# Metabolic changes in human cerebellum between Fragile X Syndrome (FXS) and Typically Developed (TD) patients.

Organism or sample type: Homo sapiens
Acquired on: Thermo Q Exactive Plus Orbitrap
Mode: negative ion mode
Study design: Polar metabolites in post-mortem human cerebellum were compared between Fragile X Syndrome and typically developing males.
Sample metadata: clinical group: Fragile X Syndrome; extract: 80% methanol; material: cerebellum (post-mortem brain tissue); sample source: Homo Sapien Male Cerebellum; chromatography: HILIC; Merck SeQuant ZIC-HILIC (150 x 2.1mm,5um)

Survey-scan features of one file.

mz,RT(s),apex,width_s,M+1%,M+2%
237.090,887,2.2e4,6,-,-
141.055,887,2.1e4,20,-,-
160.062,887,2.1e4,7,-,-
192.854,887,2.1e4,13,-,-
183.067,887,1.9e4,6,-,-
239.105,887,1.9e4,4,-,-
140.071,889,2.9e4,77,-,-
156.066,890,2.4e4,7,-,-
93.016,890,1.9e4,6,-,-
134.035,891,1.7e5,20,-,-
150.066,891,1.1e5,17,-,-
160.051,891,1.0e5,9,-,-
173.046,891,8.1e4,15,-,-
214.073,891,6.1e4,9,-,-
93.008,891,5.8e4,9,-,-
205.073,891,5.5e4,7,-,-
116.024,891,4.6e4,15,-,-
228.089,891,4.5e4,4,-,-
174.066,891,4.5e4,22,-,-
225.089,891,4.4e4,3,-,-
162.078,891,4.2e4,7,-,-
188.057,891,4.0e4,13,-,-
230.105,891,3.3e4,3,-,-
204.088,891,3.2e4,9,-,-
164.082,891,3.1e4,6,-,-
200.057,891,3.0e4,12,-,-
226.073,891,3.0e4,4,-,-
154.061,891,2.9e4,13,-,-
241.084,891,2.8e4,5,-,-
243.100,891,2.7e4,4,-,-
220.084,891,2.5e4,7,-,-
246.100,891,2.4e4,4,-,-
199.073,891,2.4e4,6,-,-
237.090,891,2.4e4,4,-,-
240.089,891,2.4e4,4,-,-
232.084,891,2.4e4,4,-,-
244.084,891,2.3e4,6,-,-
147.055,891,2.2e4,7,-,-
230.068,891,2.1e4,4,-,-
151.062,891,2.1e4,12,-,-
223.073,891,1.9e4,4,-,-
257.116,891,1.9e4,6,-,-
83.013,891,1.8e4,15,-,-
242.105,891,1.8e4,9,-,-
135.030,893,3.2e4,7,-,-
116.923,893,2.5e4,7,-,-
191.019,893,2.0e4,17,-,-
129.055,894,1.7e5,25,-,-
136.051,894,1.5e5,10,-,-
183.138,894,2.3e4,55,-,-
150.001,894,1.8e4,6,-,-
92.928,896,1.8e5,20,-,-
183.102,896,2.3e4,55,-,-
113.023,897,2.8e4,62,-,-
99.008,897,2.1e4,9,-,-
137.940,897,2.0e4,6,-,-
170.899,899,3.0e4,121,-,-
213.149,900,3.0e4,42,-,-
151.039,900,2.6e4,12,-,-
116.923,900,2.4e4,7,-,-
115.920,902,2.8e4,12,-,-
118.950,902,2.1e4,12,-,-
134.894,903,1.5e5,45,-,-
93.008,903,5.6e4,7,-,-
191.057,903,3.4e4,10,-,-
158.046,903,2.9e4,9,-,-
108.038,903,2.7e4,9,-,-
141.055,903,2.3e4,22,-,-
156.056,903,2.0e4,9,-,-
260.880,903,2.0e4,4,-,-
156.066,903,1.9e4,7,-,-
131.035,905,1.3e5,9,-,-
210.078,905,4.3e4,9,-,-
108.056,905,2.9e4,12,-,-
229.084,905,2.8e4,3,-,-
193.072,905,2.6e4,10,-,-
108.044,905,2.3e4,10,-,-
162.078,905,2.2e4,12,-,-
199.062,905,2.1e4,9,-,-
237.089,905,1.9e4,6,-,-
253.085,905,1.9e4,4,-,-
150.066,906,9.1e4,10,-,-
122.032,906,2.4e4,29,-,-
125.060,907,2.2e4,7,-,-
127.039,907,1.9e4,20,-,-
126.030,907,1.8e4,6,-,-
87.044,909,1.3e5,28,-,-
226.844,909,2.3e4,10,-,-
184.967,909,2.1e4,25,-,-
87.019,909,1.9e4,13,-,-
95.979,909,1.8e4,7,-,-
145.086,910,4.1e4,193,-,-
116.932,910,3.0e4,10,-,-
107.049,910,2.4e4,12,-,-
174.915,912,2.8e4,23,-,-
215.906,912,2.7e4,77,-,-
101.060,913,1.4e5,17,-,-
116.930,913,4.9e4,7,-,-
111.044,913,2.8e4,78,-,-
116.923,913,2.4e4,10,-,-
152.071,913,2.3e4,12,-,-
74.989,913,2.1e4,38,-,-
96.959,913,2.0e4,19,-,-
134.985,913,1.8e4,13,-,-
118.926,915,1.2e5,86,-,-
228.089,915,7.1e4,3,-,-
225.089,915,6.4e4,3,-,-
243.100,915,4.0e4,3,-,-
119.060,915,3.9e4,6,-,-
229.084,915,3.6e4,9,-,-
244.084,915,3.6e4,7,-,-
226.073,915,3.5e4,10,-,-
237.089,915,3.1e4,7,-,-
240.089,915,2.8e4,10,-,-
224.094,915,2.8e4,4,-,-
246.100,915,2.5e4,7,-,-
271.095,915,2.3e4,6,-,-
227.105,915,2.3e4,7,-,-
258.100,915,2.2e4,6,-,-
231.089,915,2.1e4,4,-,-
182.864,915,2.1e4,20,-,-
115.920,915,2.0e4,10,-,-
251.105,915,1.9e4,7,-,-
252.100,915,1.9e4,7,-,-
157.051,918,1.9e5,9,-,-
175.062,918,1.8e5,9,-,-
171.067,918,1.8e5,9,-,-
130.040,918,1.7e5,9,-,-
121.051,918,1.7e5,7,-,-
118.040,918,1.6e5,9,-,-
162.066,918,1.5e5,10,-,-
147.067,918,1.4e5,7,-,-
186.078,918,1.4e5,9,-,-
123.055,918,1.4e5,41,-,-
90.008,918,1.2e5,10,-,-
198.078,918,9.8e4,9,-,-
93.008,918,9.7e4,7,-,-
173.046,918,9.1e4,9,-,-
99.019,918,8.9e4,125,-,-
166.061,918,8.7e4,7,-,-
119.024,918,8.6e4,9,-,-
146.035,918,8.4e4,9,-,-
144.056,918,8.2e4,9,-,-
133.040,918,7.8e4,9,-,-
214.073,918,7.2e4,9,-,-
146.071,918,7.0e4,9,-,-
191.057,918,5.9e4,9,-,-
255.100,918,3.5e4,5,-,-
230.105,918,3.4e4,6,-,-
201.906,918,3.2e4,90,-,-
147.027,918,2.9e4,13,-,-
99.008,918,2.9e4,32,-,-
257.116,918,2.8e4,4,-,-
253.085,918,2.7e4,7,-,-
164.954,918,2.6e4,46,-,-
230.068,918,2.6e4,9,-,-
151.039,918,2.3e4,10,-,-
201.113,918,2.3e4,19,-,-
223.074,918,2.0e4,9,-,-
238.073,918,1.8e4,7,-,-
221.068,918,1.8e4,7,-,-
244.120,918,1.8e4,4,-,-
222.078,918,1.8e4,4,-,-
129.055,919,1.6e5,12,-,-
108.019,919,1.6e5,7,-,-
105.045,919,1.6e5,10,-,-
177.077,919,1.2e5,9,-,-
202.073,919,1.2e5,9,-,-
172.062,919,1.1e5,10,-,-
161.046,919,1.1e5,9,-,-
241.084,919,4.0e4,6,-,-
232.084,919,3.7e4,5,-,-
169.086,919,3.1e4,23,-,-
239.105,919,3.0e4,5,-,-
267.100,919,2.9e4,4,-,-
242.105,919,2.8e4,9,-,-
112.050,919,2.7e4,44,-,-
259.095,919,2.7e4,4,-,-
231.089,919,2.6e4,4,-,-
221.104,919,2.2e4,4,-,-
227.069,919,2.2e4,6,-,-
269.116,919,2.0e4,10,-,-
218.864,919,2.0e4,10,-,-
174.915,921,3.0e4,15,-,-
138.019,921,2.1e4,19,-,-
94.003,923,9.0e4,7,-,-
205.073,923,4.5e4,16,-,-
153.030,923,2.9e4,6,-,-
127.039,923,2.2e4,9,-,-
160.051,925,7.3e4,16,-,-
139.050,925,5.9e4,26,-,-
188.057,925,4.7e4,7,-,-
151.050,925,4.4e4,26,-,-
160.949,925,4.3e4,33,-,-
204.089,925,3.8e4,7,-,-
200.094,925,3.8e4,16,-,-
210.078,925,3.7e4,16,-,-
162.030,925,3.4e4,7,-,-
176.046,925,3.1e4,15,-,-
96.055,925,3.0e4,10,-,-
